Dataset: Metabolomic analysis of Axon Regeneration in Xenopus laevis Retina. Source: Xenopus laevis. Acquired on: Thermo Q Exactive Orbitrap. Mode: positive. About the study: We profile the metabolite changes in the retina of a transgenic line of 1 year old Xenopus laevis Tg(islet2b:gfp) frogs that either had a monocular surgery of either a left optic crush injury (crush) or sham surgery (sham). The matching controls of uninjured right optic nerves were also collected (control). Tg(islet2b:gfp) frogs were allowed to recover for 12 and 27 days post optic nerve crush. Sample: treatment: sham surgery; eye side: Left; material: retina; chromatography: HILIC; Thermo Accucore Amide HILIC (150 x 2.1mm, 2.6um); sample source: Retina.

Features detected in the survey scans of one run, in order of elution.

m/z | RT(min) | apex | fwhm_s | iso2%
312.362 | 14.42 | 2.6e5 | 6 | -
328.320 | 14.42 | 2.5e5 | 6 | -
372.258 | 14.42 | 2.5e5 | 5 | -
117.102 | 14.42 | 2.5e5 | 5 | -
465.260 | 14.42 | 2.5e5 | 6 | -
380.213 | 14.42 | 2.5e5 | 4 | -
271.151 | 14.42 | 2.4e5 | 6 | -
408.244 | 14.42 | 2.4e5 | 5 | -
200.200 | 14.42 | 2.4e5 | 5 | -
121.974 | 14.42 | 2.4e5 | 12 | -
378.197 | 14.42 | 2.4e5 | 5 | -
382.192 | 14.42 | 2.4e5 | 6 | -
347.182 | 14.42 | 2.3e5 | 4 | -
202.143 | 14.42 | 2.3e5 | 6 | -
341.265 | 14.42 | 2.3e5 | 8 | -
172.133 | 14.42 | 2.3e5 | 5 | -
384.346 | 14.42 | 2.3e5 | 5 | -
310.912 | 14.42 | 2.3e5 | 7 | -
176.143 | 14.42 | 2.3e5 | 6 | -
520.331 | 14.42 | 2.3e5 | 6 | -
388.393 | 14.42 | 2.3e5 | 5 | -
242.247 | 14.42 | 2.2e5 | 5 | -
165.138 | 14.42 | 2.2e5 | 8 | -
130.123 | 14.42 | 2.2e5 | 6 | -
389.250 | 14.42 | 2.2e5 | 5 | -
281.099 | 14.42 | 2.1e5 | 7 | -
338.149 | 14.42 | 2.1e5 | 12 | -
560.414 | 14.42 | 2.1e5 | 6 | -
242.284 | 14.42 | 2.1e5 | 6 | -
200.164 | 14.42 | 2.1e5 | 5 | -
153.129 | 14.42 | 2.0e5 | 5 | -
315.177 | 14.42 | 2.0e5 | 5 | -
130.065 | 14.42 | 2.0e5 | 5 | -
705.133 | 14.42 | 1.9e5 | 7 | -
585.287 | 14.42 | 1.9e5 | 10 | -
164.143 | 14.42 | 1.9e5 | 5 | -
162.127 | 14.42 | 1.9e5 | 7 | -
143.118 | 14.42 | 1.9e5 | 6 | -
268.263 | 14.42 | 1.8e5 | 9 | -
326.253 | 14.42 | 1.8e5 | 4 | -
